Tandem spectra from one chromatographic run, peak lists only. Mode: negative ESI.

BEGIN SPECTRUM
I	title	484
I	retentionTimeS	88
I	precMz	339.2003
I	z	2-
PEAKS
• 339.199	100
• 183.011	13
• 217.245	11
• 278.986	8
• 290.987	5
• 146.736	3
• 60.700	3
• 66.346	3
• 60.697	3
• 78.399	3
• 53.372	3
END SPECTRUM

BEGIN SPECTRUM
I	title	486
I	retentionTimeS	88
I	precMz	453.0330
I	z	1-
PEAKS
• 453.033	100
• 213.014	48
• 143.010	21
• 182.235	9
• 57.941	9
• 113.947	9
END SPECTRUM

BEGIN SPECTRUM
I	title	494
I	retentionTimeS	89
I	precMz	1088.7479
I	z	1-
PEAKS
• 197.130	100
• 1088.738	96
• 186.125	60
• 1077.163	53
• 531.032	49
• 155.082	47
• 508.343	45
• 343.970	44
• 660.043	44
• 461.907	43
• 97.056	43
• 707.166	42
END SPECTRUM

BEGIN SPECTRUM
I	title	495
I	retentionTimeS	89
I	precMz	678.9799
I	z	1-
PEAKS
• 166.992	100
• 538.573	20
• 370.163	19
• 545.047	19
• 162.870	16
END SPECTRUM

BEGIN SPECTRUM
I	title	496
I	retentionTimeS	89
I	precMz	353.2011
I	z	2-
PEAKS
• 353.200	100
• 96.959	38
• 216.489	19
• 60.742	7
• 302.270	4
• 332.991	4
• 308.395	4
• 122.339	4
• 54.922	4
• 55.912	3
END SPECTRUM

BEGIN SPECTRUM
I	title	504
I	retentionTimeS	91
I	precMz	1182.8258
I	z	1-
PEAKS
• 706.111	100
• 1076.890	82
• 294.095	81
• 630.518	74
• 115.949	73
• 155.083	70
END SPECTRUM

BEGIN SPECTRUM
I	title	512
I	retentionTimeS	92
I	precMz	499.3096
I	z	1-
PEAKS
• 499.306	100
• 453.034	51
• 180.794	14
• 302.187	12
• 242.203	12
• 197.109	12
END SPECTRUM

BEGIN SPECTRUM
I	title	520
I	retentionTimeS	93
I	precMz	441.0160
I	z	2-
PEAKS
• 441.016	100
• 215.666	46
• 96.959	9
• 60.811	9
• 331.390	8
• 433.339	6
• 275.224	6
• 173.833	6
END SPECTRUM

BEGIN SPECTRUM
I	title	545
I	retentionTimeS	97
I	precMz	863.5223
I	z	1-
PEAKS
• 213.014	100
• 217.144	65
• 217.168	55
• 71.926	41
• 60.003	31
END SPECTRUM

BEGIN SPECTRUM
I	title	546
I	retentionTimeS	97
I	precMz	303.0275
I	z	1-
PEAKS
• 257.022	100
• 217.015	34
• 216.988	33
• 282.981	31
• 262.994	23
• 79.956	12
• 254.983	11
• 214.991	10
• 208.822	10
END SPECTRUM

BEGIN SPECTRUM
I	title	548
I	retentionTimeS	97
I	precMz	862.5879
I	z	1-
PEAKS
• 213.014	100
• 604.398	56
• 145.845	53
• 286.019	45
END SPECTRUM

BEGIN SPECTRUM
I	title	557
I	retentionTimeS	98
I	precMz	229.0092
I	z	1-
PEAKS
• 229.009	100
END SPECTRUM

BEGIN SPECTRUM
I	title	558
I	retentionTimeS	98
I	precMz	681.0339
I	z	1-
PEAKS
• 60.985	100
• 681.033	74
• 302.189	66
• 143.191	50
• 428.113	49
END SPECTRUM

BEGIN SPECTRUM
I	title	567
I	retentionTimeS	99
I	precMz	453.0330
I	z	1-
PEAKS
• 453.034	100
• 213.014	42
• 143.010	23
• 215.765	18
• 239.012	11
• 71.062	11
END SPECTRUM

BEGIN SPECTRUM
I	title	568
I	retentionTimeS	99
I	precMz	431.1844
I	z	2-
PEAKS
• 216.431	100
• 60.748	65
• 216.407	55
• 128.915	33
• 345.068	32
• 206.091	30
• 150.691	30
• 253.351	30
• 60.019	29
• 52.293	26
END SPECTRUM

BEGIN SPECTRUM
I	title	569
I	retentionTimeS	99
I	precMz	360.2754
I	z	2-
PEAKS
• 215.095	100
• 302.233	23
• 60.902	19
• 85.223	15
• 350.309	15
• 60.905	14
• 83.123	14
• 73.984	14
• 68.388	13
• 324.160	13
• 281.344	13
• 55.573	13
• 79.837	12
• 55.790	12
END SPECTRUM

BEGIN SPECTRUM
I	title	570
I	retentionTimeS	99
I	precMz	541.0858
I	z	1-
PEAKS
• 215.073	100
• 497.094	80
• 213.014	59
• 60.900	19
• 60.903	18
• 311.838	14
• 365.781	13
• 141.980	13
• 236.778	12
END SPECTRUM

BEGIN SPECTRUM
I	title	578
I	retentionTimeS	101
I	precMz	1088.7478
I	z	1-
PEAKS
• 197.129	100
• 143.118	56
• 1088.741	55
• 186.126	54
• 155.081	51
• 302.184	37
• 771.708	35
• 404.094	31
END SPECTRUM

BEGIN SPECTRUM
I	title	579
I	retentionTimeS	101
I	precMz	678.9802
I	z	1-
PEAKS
• 166.992	100
• 314.982	27
• 302.852	22
• 522.366	19
END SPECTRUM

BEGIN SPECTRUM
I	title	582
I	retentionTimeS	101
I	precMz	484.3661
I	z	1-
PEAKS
• 187.097	100
• 125.096	70
• 302.193	15
• 196.842	8
• 96.967	7
• 195.870	7
END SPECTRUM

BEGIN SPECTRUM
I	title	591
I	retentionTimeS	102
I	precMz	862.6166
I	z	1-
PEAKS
• 60.985	100
• 213.014	90
• 302.188	75
• 60.982	54
• 625.424	54
• 327.982	53
• 73.104	42
• 111.131	41
END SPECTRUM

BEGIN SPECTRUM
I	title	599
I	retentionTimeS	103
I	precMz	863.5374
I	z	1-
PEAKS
• 213.013	100
• 60.984	76
• 541.644	41
• 210.928	41
• 123.021	39
• 221.160	38
• 204.810	36
END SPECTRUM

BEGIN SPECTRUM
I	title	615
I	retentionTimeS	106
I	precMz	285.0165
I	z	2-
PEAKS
• 257.021	100
• 264.990	33
• 217.418	25
• 267.197	18
• 217.443	17
• 223.207	16
• 244.984	14
• 60.687	14
• 216.989	11
• 256.809	9
• 101.036	8
• 306.061	8
END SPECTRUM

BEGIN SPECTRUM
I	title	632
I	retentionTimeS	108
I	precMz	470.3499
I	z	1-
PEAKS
• 173.081	100
• 111.081	62
• 470.349	28
• 302.232	10
• 187.097	7
• 60.988	7
• 60.984	6
• 418.432	5
END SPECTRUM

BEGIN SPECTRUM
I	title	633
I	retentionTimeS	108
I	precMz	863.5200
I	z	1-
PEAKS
• 217.156	100
• 213.014	50
• 155.120	25
• 335.339	25
• 753.550	23
• 782.285	23
• 161.912	21
END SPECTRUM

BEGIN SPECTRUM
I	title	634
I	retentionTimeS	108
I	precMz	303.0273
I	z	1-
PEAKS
• 257.022	100
• 217.135	32
• 282.979	24
• 216.989	24
• 217.160	23
• 262.993	20
• 283.003	17
• 227.017	12
END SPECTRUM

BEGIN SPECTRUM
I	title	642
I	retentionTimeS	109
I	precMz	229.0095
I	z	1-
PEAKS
• 229.009	100
END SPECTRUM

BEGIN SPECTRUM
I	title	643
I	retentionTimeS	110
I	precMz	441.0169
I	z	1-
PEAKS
• 441.016	100
• 96.959	10
• 436.249	6
• 282.722	5
• 400.983	5
• 420.999	5
• 302.233	5
• 382.441	5
• 164.998	5
END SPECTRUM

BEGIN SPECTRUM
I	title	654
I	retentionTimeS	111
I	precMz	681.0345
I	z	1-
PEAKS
• 215.588	100
• 681.036	24
• 60.823	16
• 62.677	16
• 60.826	14
• 79.789	14
• 58.884	13
• 135.517	13
• 109.314	13
• 56.345	12
END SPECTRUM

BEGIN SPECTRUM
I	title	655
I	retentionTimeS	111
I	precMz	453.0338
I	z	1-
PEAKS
• 453.035	100
• 213.014	51
• 143.011	19
• 302.230	18
• 239.009	15
• 404.712	11
• 126.858	11
END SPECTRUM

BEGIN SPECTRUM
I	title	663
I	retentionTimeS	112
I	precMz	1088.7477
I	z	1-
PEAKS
• 197.129	100
• 143.118	56
• 508.352	55
• 1088.732	54
• 186.124	54
• 136.916	53
• 155.082	44
• 136.060	38
• 167.959	36
END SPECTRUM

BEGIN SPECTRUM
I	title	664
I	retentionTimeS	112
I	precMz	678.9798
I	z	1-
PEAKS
• 166.992	100
• 302.189	25
• 361.137	23
• 235.834	20
• 481.323	20
• 96.001	20
END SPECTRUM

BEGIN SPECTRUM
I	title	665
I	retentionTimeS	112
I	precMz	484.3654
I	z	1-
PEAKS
• 187.097	100
• 125.096	61
• 484.365	13
• 169.085	5
• 97.065	4
• 199.997	3
• 250.823	3
• 76.985	3
• 141.025	3
• 173.998	3
END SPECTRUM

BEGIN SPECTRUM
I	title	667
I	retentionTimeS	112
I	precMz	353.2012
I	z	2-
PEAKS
• 353.200	100
• 96.959	39
• 216.482	13
• 266.986	6
• 332.988	4
• 312.990	4
• 60.739	3
• 170.881	3
• 166.222	3
• 127.122	3
• 66.069	3
END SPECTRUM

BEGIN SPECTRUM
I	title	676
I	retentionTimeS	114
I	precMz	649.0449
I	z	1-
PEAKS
• 649.046	100
• 60.987	21
• 515.356	15
• 127.038	14
END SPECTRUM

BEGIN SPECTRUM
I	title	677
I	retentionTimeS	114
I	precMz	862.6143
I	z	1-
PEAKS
• 60.986	100
• 213.014	87
• 741.057	52
• 447.751	50
• 223.200	49
• 60.982	47
• 200.893	44
• 302.374	43
• 167.933	42
• 137.117	41
• 658.205	39
END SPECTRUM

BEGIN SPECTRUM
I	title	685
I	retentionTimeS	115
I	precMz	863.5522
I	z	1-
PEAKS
• 213.014	100
• 60.983	90
• 302.236	61
• 283.762	52
• 214.925	39
• 545.455	38
• 189.998	35
• 60.979	34
• 128.097	30
END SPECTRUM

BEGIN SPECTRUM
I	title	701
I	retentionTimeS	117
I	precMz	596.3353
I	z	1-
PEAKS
• 596.336	100
• 214.864	95
• 214.890	70
• 407.169	55
• 221.154	52
• 187.023	43
• 302.237	40
• 60.958	22
• 336.021	20
• 484.754	19
• 150.932	18
END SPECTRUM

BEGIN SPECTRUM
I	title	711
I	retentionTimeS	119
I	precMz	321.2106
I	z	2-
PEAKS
• 321.211	100
• 96.959	48
• 174.955	12
• 215.756	11
• 300.991	10
• 254.986	9
• 60.807	8
• 146.960	8
• 215.731	7
• 78.958	5
• 280.985	5
• 252.988	4
• 79.956	4
• 187.658	3
• 243.555	3
• 93.482	3
• 101.965	3
• 108.913	3
END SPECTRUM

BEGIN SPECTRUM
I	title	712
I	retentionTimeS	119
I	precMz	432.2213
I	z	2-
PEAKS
• 124.006	100
• 432.221	31
• 79.956	16
• 60.987	12
• 215.760	11
• 215.724	10
• 386.231	9
• 429.180	7
• 149.987	7
• 100.717	6
• 109.925	6
• 57.874	6
• 197.717	6
• 67.576	5
• 57.361	5
END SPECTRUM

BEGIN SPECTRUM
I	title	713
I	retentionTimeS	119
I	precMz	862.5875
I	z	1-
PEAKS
• 60.984	100
• 302.194	93
• 213.013	68
• 252.776	42
• 66.902	42
END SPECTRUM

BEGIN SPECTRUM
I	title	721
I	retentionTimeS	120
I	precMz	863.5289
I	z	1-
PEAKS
• 213.014	100
• 65.991	44
• 146.834	42
END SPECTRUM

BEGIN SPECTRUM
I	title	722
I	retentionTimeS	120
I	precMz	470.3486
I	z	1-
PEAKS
• 173.081	100
• 111.080	68
• 216.689	57
• 470.345	15
• 60.729	13
• 96.812	13
• 59.460	11
• 152.244	11
• 88.684	11
• 52.672	11
• 78.376	11
• 91.479	11
END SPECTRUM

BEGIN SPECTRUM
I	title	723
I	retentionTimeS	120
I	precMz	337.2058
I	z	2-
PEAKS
• 337.206	100
• 96.959	25
• 316.982	18
• 146.938	12
• 217.164	12
• 102.948	7
• 266.986	7
• 296.998	4
• 256.984	4
• 178.678	3
• 171.905	3
• 60.704	3
• 208.543	3
• 51.434	3
• 75.046	3
• 69.230	3
• 127.486	3
• 53.503	3
END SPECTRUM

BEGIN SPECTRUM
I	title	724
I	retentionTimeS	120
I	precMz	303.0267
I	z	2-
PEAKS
• 257.022	100
• 217.148	49
• 282.981	39
• 216.989	32
• 60.700	17
• 79.956	15
• 262.992	14
• 133.211	13
• 57.419	12
• 79.001	10
END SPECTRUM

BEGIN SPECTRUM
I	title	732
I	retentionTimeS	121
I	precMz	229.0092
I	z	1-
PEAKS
• 229.009	100
END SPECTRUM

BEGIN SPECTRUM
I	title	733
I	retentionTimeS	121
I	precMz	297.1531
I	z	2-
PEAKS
• 297.153	100
• 183.011	8
• 276.990	5
• 216.972	5
• 256.984	5
• 228.989	3
• 60.712	2
• 248.995	2
• 184.017	2
• 162.551	2
• 137.297	2
• 83.433	2
• 78.949	2
• 54.930	2
• 56.966	1
END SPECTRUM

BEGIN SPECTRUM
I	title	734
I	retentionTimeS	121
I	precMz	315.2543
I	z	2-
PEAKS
• 315.254	100
• 297.244	12
• 216.978	10
• 266.987	10
• 294.980	9
• 313.239	7
• 228.988	5
• 72.769	3
• 118.068	3
• 59.535	3
• 53.458	3
• 54.130	3
• 81.257	3
• 245.551	3
• 111.171	3
END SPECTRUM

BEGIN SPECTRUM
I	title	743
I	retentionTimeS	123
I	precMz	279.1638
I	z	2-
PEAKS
• 279.163	100
• 96.959	52
• 259.017	6
• 238.993	4
• 60.635	2
• 218.939	2
• 218.986	2
• 218.959	2
• 190.992	2
• 78.242	2
• 57.153	1
• 129.052	1
• 82.437	1
• 75.269	1
• 135.016	1
• 71.979	1
• 127.668	1
• 108.958	1
• 134.348	1
• 110.990	1
• 128.992	1
END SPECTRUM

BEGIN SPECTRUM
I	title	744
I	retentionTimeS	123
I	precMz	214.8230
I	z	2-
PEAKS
• 194.987	100
• 186.896	86
• 166.991	71
• 122.893	64
• 60.824	43
• 153.127	34
• 195.005	33
• 197.118	33
• 128.995	27
• 125.872	24
• 120.891	22
• 54.809	21
• 101.130	19
• 55.002	18
• 144.095	17
END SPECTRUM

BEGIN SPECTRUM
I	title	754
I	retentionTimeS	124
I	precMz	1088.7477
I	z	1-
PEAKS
• 197.129	100
• 1088.750	79
• 155.082	54
• 157.133	52
• 256.202	51
• 758.439	51
• 958.857	49
• 878.546	46
• 233.893	44
• 515.327	43
• 124.117	43
• 124.831	40
END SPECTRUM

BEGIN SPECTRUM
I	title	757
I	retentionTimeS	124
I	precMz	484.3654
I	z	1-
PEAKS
• 187.097	100
• 125.096	74
• 484.365	15
• 182.972	3
END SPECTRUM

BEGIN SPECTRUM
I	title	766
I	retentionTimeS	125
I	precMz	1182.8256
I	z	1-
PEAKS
• 214.994	100
• 215.019	38
• 302.196	36
• 143.119	25
• 800.273	22
• 1154.708	21
• 556.554	21
• 304.228	20
• 784.000	19
• 284.276	16
END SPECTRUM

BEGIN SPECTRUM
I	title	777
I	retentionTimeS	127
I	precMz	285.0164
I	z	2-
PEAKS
• 257.021	100
• 217.427	27
• 244.984	25
• 264.990	20
• 216.988	17
• 60.688	9
• 68.475	9
• 274.491	8
• 65.762	7
• 103.409	7
END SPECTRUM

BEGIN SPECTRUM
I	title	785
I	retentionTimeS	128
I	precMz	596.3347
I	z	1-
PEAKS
• 214.877	100
• 187.023	25
• 221.154	20
• 407.171	18
• 596.329	17
• 60.958	16
• 220.145	16
• 60.955	15
• 359.184	12
• 302.238	11
• 127.032	11
• 213.075	10
• 52.933	10
END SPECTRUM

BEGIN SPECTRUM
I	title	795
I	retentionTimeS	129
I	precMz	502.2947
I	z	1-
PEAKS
• 277.217	100
• 215.255	19
• 224.067	11
• 78.958	9
• 302.251	7
• 67.026	7
• 449.110	6
• 231.040	6
• 203.894	6
END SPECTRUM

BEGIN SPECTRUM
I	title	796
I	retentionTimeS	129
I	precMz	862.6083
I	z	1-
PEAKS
• 213.014	100
• 555.072	54
• 479.252	51
• 295.340	51
• 411.181	49
• 208.078	44
END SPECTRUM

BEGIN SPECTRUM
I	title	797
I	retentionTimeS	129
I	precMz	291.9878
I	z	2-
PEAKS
• 228.025	100
• 291.987	99
• 79.956	36
• 217.315	13
• 60.692	5
• 141.047	4
• 239.720	3
• 65.473	3
• 59.691	3
• 51.775	3
• 274.764	3
• 141.614	3
• 196.810	3
• 77.247	3
• 51.853	3
END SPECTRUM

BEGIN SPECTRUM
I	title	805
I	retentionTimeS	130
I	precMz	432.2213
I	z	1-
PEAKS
• 124.006	100
• 432.222	32
• 79.956	20
• 57.927	4
• 302.227	4
• 353.828	4
• 59.945	4
• 79.952	4
END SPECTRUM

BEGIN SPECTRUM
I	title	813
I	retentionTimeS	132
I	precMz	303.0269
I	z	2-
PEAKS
• 257.021	100
• 216.989	30
• 282.978	26
• 217.148	17
• 60.985	13
• 60.989	12
• 147.688	10
• 232.793	10
• 59.655	10
• 121.133	10
• 56.867	9
• 179.681	9
• 192.709	9
END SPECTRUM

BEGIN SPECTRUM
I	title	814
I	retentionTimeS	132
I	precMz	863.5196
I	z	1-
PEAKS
• 214.917	100
• 213.014	29
• 60.950	28
• 302.235	24
• 392.749	15
END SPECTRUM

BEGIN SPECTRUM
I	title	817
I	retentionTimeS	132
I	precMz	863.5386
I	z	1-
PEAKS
• 213.014	100
• 435.022	26
• 367.017	14
• 347.012	12
• 193.008	11
• 387.027	8
• 257.004	6
• 682.039	6
• 214.018	5
• 327.006	4
• 580.046	4
• 60.983	4
• 302.193	4
• 405.016	4
• 436.023	3
• 780.982	3
• 629.034	3
• 173.002	3
• 563.307	3
• 231.023	3
• 650.047	3
• 703.215	3
END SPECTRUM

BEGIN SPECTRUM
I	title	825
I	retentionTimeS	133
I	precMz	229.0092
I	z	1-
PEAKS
• 229.009	100
• 214.830	1
END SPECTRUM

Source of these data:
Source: Mus musculus
Mass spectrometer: Thermo Q Exactive HF-X Orbitrap
Run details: material: liver; method: reversed phase C18 lipidomics, positive/negative switching; extract: water/methanol/MTBE liquid-liquid partition; genotype: wild type; strain: C57BL/6J; experimental factor(s): p53 +/+
Study: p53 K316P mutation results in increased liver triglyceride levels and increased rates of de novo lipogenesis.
